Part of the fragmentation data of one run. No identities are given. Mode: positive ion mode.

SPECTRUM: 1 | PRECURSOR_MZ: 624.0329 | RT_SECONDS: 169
m/z (Th);norm. int.
622.028;100.0
540.005;10.1
477.988;4.8
558.017;4.1

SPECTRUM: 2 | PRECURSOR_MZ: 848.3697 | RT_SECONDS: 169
m/z (Th);norm. int.
848.374;100.0
590.301;16.5
330.122;15.6
846.425;13.6
529.247;11.1
521.578;10.5
528.386;10.4
528.647;10.4
751.847;10.2
624.838;9.9
832.161;9.9
777.332;9.8
471.365;9.6
845.458;9.3
371.668;9.2
769.383;9.2
159.092;9.0
570.557;9.0
803.356;9.0
377.144;8.9
667.917;8.9
228.081;8.7

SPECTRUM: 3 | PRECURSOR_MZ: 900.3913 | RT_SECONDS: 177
m/z (Th);norm. int.
528.191;100.0
205.116;91.0
656.245;60.1
413.160;59.1
885.390;55.4
820.355;50.9
545.225;50.1
884.887;42.2
276.151;41.5
884.374;41.1
143.116;40.3
284.120;39.5
727.291;37.9
832.345;37.9
657.258;37.3
755.832;36.0
832.699;35.8
414.159;33.0
875.890;31.6
832.022;31.2
244.092;30.2
692.369;30.1

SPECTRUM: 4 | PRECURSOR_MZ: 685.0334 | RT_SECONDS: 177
m/z (Th);norm. int.
622.031;100.0
201.131;14.7
308.160;14.6
623.030;14.2
185.099;13.8
266.159;13.7
156.082;13.4
251.153;13.4
539.993;13.1
682.834;12.9
327.127;11.3
217.082;11.2
476.285;11.2
683.332;11.0
541.296;10.9
248.151;10.7
479.061;10.6
183.145;10.5
102.053;10.0
458.201;9.6
534.235;9.4
494.021;9.3

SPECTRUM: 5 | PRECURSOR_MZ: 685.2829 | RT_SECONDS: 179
m/z (Th);norm. int.
622.028;100.0
623.028;23.2
266.160;19.1
485.185;17.6
468.144;17.3
567.271;14.7
186.088;13.8
213.083;13.2
384.225;12.8
611.492;12.1
662.224;12.1
248.144;11.7
340.115;11.6
637.266;11.4
681.320;11.4
659.600;11.3
465.226;11.0
456.507;10.6
110.069;10.5
616.493;10.5
436.083;10.2
540.690;10.2

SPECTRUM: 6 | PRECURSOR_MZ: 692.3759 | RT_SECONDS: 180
m/z (Th);norm. int.
342.129;100.0
169.097;65.4
213.084;50.5
240.133;42.8
413.172;31.4
479.260;28.4
602.023;24.9
311.172;23.8
337.186;23.5
241.082;22.8
361.140;21.4
360.140;20.8
499.300;20.1
451.266;18.2
343.134;16.8
480.260;16.8
141.100;16.4
259.091;16.4
195.073;16.2
359.201;14.6
472.325;14.6
324.175;14.3

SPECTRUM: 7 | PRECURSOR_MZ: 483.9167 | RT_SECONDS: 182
m/z (Th);norm. int.
234.144;100.0
129.101;71.8
396.220;68.2
147.112;49.6
414.231;49.2
199.102;40.1
102.054;38.4
216.105;37.6
153.101;36.9
290.096;35.5
187.107;33.4
301.148;33.0
333.210;30.9
370.168;30.5
215.099;29.8
198.124;29.5
171.075;29.3
189.086;29.0
186.122;28.1
171.111;26.5
136.072;26.3
110.073;25.4

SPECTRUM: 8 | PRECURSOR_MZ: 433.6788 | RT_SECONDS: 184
m/z (Th);norm. int.
207.112;100.0
199.107;57.1
120.079;46.6
162.092;39.8
129.100;36.3
227.102;35.7
177.087;33.5
173.125;27.8
216.102;27.3
143.113;25.8
205.101;24.5
208.114;23.6
407.159;21.7
144.079;21.0
155.078;21.0
235.104;21.0
213.124;20.6
185.091;20.3
219.113;19.9
320.119;19.9
252.120;19.3
208.149;18.6

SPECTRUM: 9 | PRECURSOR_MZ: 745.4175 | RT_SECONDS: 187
m/z (Th);norm. int.
745.417;100.0
248.128;12.1
617.357;11.2
399.230;11.2
253.168;10.0
555.341;9.1
728.827;8.9
115.086;8.4
225.127;6.7
342.126;6.7
622.029;6.6
540.296;6.5
594.408;6.5
112.094;6.1
582.320;6.1
329.189;5.9
728.376;5.9
470.082;5.8
382.204;5.6
481.283;5.4
498.323;5.3
325.158;5.2

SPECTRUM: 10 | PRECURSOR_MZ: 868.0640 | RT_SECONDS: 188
m/z (Th);norm. int.
460.202;100.0
213.086;75.9
866.348;64.2
407.149;30.5
868.063;29.9
183.149;29.8
461.204;29.6
326.165;27.4
211.141;25.4
129.101;25.1
528.196;24.6
284.129;22.4
227.100;21.8
185.091;21.0
373.132;19.9
778.326;19.5
147.080;19.2
200.103;19.2
844.381;19.0
583.781;17.9
690.257;17.8
829.730;17.4

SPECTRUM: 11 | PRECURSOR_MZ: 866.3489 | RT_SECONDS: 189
m/z (Th);norm. int.
460.201;100.0
866.347;81.0
454.227;56.3
185.090;48.4
213.086;48.2
461.192;40.8
227.102;37.5
844.411;34.9
407.153;32.3
356.145;31.0
632.249;27.1
843.416;27.1
371.160;26.3
214.086;25.7
527.247;25.5
843.885;25.3
242.157;25.1
216.097;23.9
284.123;23.7
753.337;22.9
477.237;22.2
751.823;22.2

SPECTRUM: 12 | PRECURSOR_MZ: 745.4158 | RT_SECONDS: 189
m/z (Th);norm. int.
745.412;100.0
399.227;19.4
231.034;18.1
360.124;17.0
618.364;15.6
548.931;15.2
153.066;14.7
363.055;14.5
254.170;14.3
280.144;14.1
625.171;13.9
661.380;13.9
234.098;13.7
359.967;13.7
511.239;13.7
736.369;13.7
472.372;13.5
522.706;13.5
298.001;13.3
302.083;13.3
454.279;13.3
543.182;13.0

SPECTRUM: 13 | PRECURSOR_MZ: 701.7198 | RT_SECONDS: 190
m/z (Th);norm. int.
240.134;100.0
342.127;77.2
644.004;64.8
169.096;51.3
241.081;47.6
360.135;45.3
213.083;45.1
343.128;43.2
413.168;39.2
259.095;36.1
337.177;29.6
431.167;27.9
332.150;26.5
195.073;25.9
185.094;25.2
141.102;23.2
479.257;23.2
471.322;22.3
504.324;21.2
380.233;20.1
414.168;19.9
259.153;19.3

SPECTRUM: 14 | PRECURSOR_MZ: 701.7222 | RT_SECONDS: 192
m/z (Th);norm. int.
240.133;100.0
342.126;97.5
169.095;96.1
413.168;42.1
141.101;40.6
130.048;36.0
360.137;36.0
275.204;30.4
644.005;29.8
213.089;29.0
344.126;28.5
479.260;26.9
324.117;26.7
170.101;26.5
480.261;25.6
555.312;24.0
316.117;23.3
102.053;22.5
195.074;21.2
241.139;21.2
241.081;20.4
343.127;20.2

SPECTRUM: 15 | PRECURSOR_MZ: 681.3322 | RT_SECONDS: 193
m/z (Th);norm. int.
622.027;100.0
213.084;13.0
327.177;10.0
226.119;9.8
129.103;9.7
116.067;9.5
278.116;9.2
129.066;9.0
281.137;8.4
678.824;8.4
196.059;8.3
646.362;8.3
171.115;7.9
227.099;7.8
300.118;7.7
528.180;7.2
558.013;7.2
423.680;7.1
244.088;6.9
675.742;6.9
436.761;6.8
356.104;6.7

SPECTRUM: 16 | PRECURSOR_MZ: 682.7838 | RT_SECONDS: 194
m/z (Th);norm. int.
622.026;100.0
213.086;35.8
623.023;25.2
185.094;23.9
231.099;19.3
540.006;18.9
227.104;16.8
129.101;15.6
125.073;15.3
326.161;15.2
226.120;14.3
473.161;14.0
244.093;13.8
360.141;13.8
283.133;13.6
244.125;13.5
413.180;12.8
250.153;12.6
650.756;12.3
141.101;11.3
447.179;11.2
136.073;11.0

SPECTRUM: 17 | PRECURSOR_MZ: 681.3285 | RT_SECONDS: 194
m/z (Th);norm. int.
622.023;100.0
185.091;35.5
226.117;21.9
623.027;20.8
213.083;18.7
227.100;16.8
341.180;14.5
171.077;14.1
460.218;13.3
473.696;12.8
181.060;12.5
487.158;12.0
663.747;11.2
184.063;11.1
663.839;11.1
444.750;10.9
653.771;10.8
655.914;10.8
540.003;10.5
553.262;10.4
349.146;10.3
423.749;10.3

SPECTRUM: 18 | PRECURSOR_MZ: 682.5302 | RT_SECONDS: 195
m/z (Th);norm. int.
622.025;100.0
623.028;23.8
185.090;21.2
540.007;16.2
213.085;13.6
308.156;12.4
129.061;11.7
605.288;10.6
219.133;10.4
213.124;10.3
264.111;10.3
227.106;9.8
153.066;9.5
486.179;9.3
125.065;9.0
518.206;9.0
645.983;9.0
446.657;8.9
558.602;8.8
518.170;8.6
141.066;8.3
424.163;8.3

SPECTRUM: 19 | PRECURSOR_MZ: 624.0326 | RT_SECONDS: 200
m/z (Th);norm. int.
622.029;100.0
540.006;12.8
477.987;4.9
558.016;4.2
475.991;3.5

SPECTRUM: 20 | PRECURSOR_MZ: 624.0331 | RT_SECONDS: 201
m/z (Th);norm. int.
622.029;100.0
540.004;12.5
477.988;5.4
558.016;3.9
624.033;3.1
393.970;3.0

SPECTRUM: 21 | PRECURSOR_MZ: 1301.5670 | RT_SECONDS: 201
m/z (Th);norm. int.
1301.580;100.0
844.369;59.1
845.378;46.7
413.156;39.5
454.228;33.4
846.352;29.5
183.151;27.7
1234.504;25.3
1028.467;25.0
832.609;23.8
973.411;23.8
343.196;23.5
315.139;23.2
439.260;23.2
373.137;22.6
1293.553;22.6
870.343;22.0
325.190;21.7
687.214;21.7
341.140;21.4
786.463;21.4
1182.911;21.4

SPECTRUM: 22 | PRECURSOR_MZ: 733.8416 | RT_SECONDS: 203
m/z (Th);norm. int.
316.112;100.0
227.070;30.0
644.007;21.7
387.148;20.9
245.074;20.2
169.096;19.1
317.116;17.4
226.120;15.5
136.075;15.1
195.069;14.9
258.103;14.2
288.123;12.7
138.054;12.2
286.104;12.0
185.088;11.7
622.029;11.5
298.102;11.2
521.192;11.2
721.796;11.2
503.180;10.9
508.844;10.8
261.163;10.6

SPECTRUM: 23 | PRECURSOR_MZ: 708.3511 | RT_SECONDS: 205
m/z (Th);norm. int.
205.114;100.0
129.100;78.7
185.090;76.2
213.084;46.0
183.150;42.6
326.172;35.9
708.350;33.8
215.139;27.4
159.112;27.0
565.264;25.1
115.048;24.5
393.206;24.5
196.055;23.2
175.112;23.0
181.055;22.8
217.085;22.4
541.176;21.7
571.233;21.7
602.037;21.3
136.076;21.1
386.170;21.1
272.131;20.5

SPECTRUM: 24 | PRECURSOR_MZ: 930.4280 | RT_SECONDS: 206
m/z (Th);norm. int.
205.117;100.0
213.087;54.2
185.092;35.7
187.104;30.8
930.432;29.6
129.101;29.2
825.406;25.1
454.233;22.2
304.184;22.1
600.220;20.0
326.170;19.8
829.368;16.3
844.397;15.0
843.883;13.6
786.387;13.1
891.406;13.0
829.034;12.9
924.084;12.8
101.071;12.7
196.060;12.3
826.408;12.3
206.120;12.1

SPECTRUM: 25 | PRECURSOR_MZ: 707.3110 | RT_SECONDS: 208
m/z (Th);norm. int.
185.091;100.0
213.087;69.1
129.104;54.3
205.116;50.6
171.074;48.2
187.110;38.6
196.059;36.1
442.228;30.4
226.160;29.3
183.146;29.0
582.676;28.3
195.111;28.1
345.151;26.2
513.233;26.0
585.820;26.0
646.743;26.0
598.277;25.5
195.080;24.8
240.139;24.8
226.086;24.6
571.826;24.6
602.036;24.6

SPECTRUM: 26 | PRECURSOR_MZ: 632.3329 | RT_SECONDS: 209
m/z (Th);norm. int.
272.170;100.0
455.740;36.1
129.101;27.1
229.117;25.6
159.106;23.2
251.048;22.4
432.183;21.9
201.126;21.7
433.229;20.5
511.014;20.5
541.262;20.5
258.155;20.2
555.622;20.2
560.273;20.2
228.136;20.0
173.099;19.5
241.077;19.0
358.170;18.8
299.935;18.3
420.223;18.1
598.350;18.1
625.315;18.1

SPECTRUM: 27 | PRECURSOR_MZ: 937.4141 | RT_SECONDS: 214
m/z (Th);norm. int.
213.085;100.0
205.118;88.1
185.089;59.2
326.170;58.2
937.420;46.9
206.118;36.4
230.114;29.9
298.174;29.3
454.229;27.7
669.318;24.4
568.277;24.0
812.665;23.6
869.383;23.2
836.042;23.0
214.092;22.2
829.046;21.4
932.050;21.2
159.113;20.8
101.069;20.6
836.335;20.2
304.182;19.4
359.153;19.4

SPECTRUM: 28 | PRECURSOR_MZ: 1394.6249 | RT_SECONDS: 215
m/z (Th);norm. int.
1394.624;100.0
1030.467;59.0
315.125;36.3
656.262;35.1
454.226;34.3
1031.462;27.0
213.088;25.8
1386.128;25.6
1284.568;23.7
543.252;23.1
1158.530;22.9
656.245;22.5
785.361;21.3
1292.581;21.1
727.302;20.9
1243.518;20.5
826.341;20.1
1284.043;20.1
1293.053;20.1
784.352;19.9
1386.623;19.9
568.262;19.3

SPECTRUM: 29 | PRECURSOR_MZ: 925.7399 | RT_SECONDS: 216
m/z (Th);norm. int.
205.117;100.0
326.167;42.5
454.231;34.4
213.084;34.1
187.106;33.8
879.882;33.1
642.235;32.3
514.171;31.1
880.382;29.1
528.192;26.5
159.111;25.1
815.861;21.1
399.148;20.3
824.677;20.2
824.345;19.4
284.121;19.3
829.351;18.2
829.693;18.0
244.091;16.7
515.183;16.6
784.346;16.4
143.121;15.7

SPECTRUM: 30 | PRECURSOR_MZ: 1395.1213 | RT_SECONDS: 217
m/z (Th);norm. int.
1395.119;100.0
1030.458;52.6
1031.460;30.9
568.275;28.9
1243.533;28.9
213.085;27.9
1244.027;25.3
826.358;23.5
528.196;21.7
913.376;20.8
1293.045;20.8
1293.573;20.7
1292.565;19.6
727.292;19.4
1386.122;19.1
454.228;18.6
205.115;18.4
242.153;17.7
1292.544;17.1
669.304;16.7
1158.532;16.5
1243.022;15.7

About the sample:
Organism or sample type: Mus musculus
MS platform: maXis
Preparation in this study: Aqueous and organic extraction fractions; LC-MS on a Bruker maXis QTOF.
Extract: aqueous
Data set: Mouse dataset
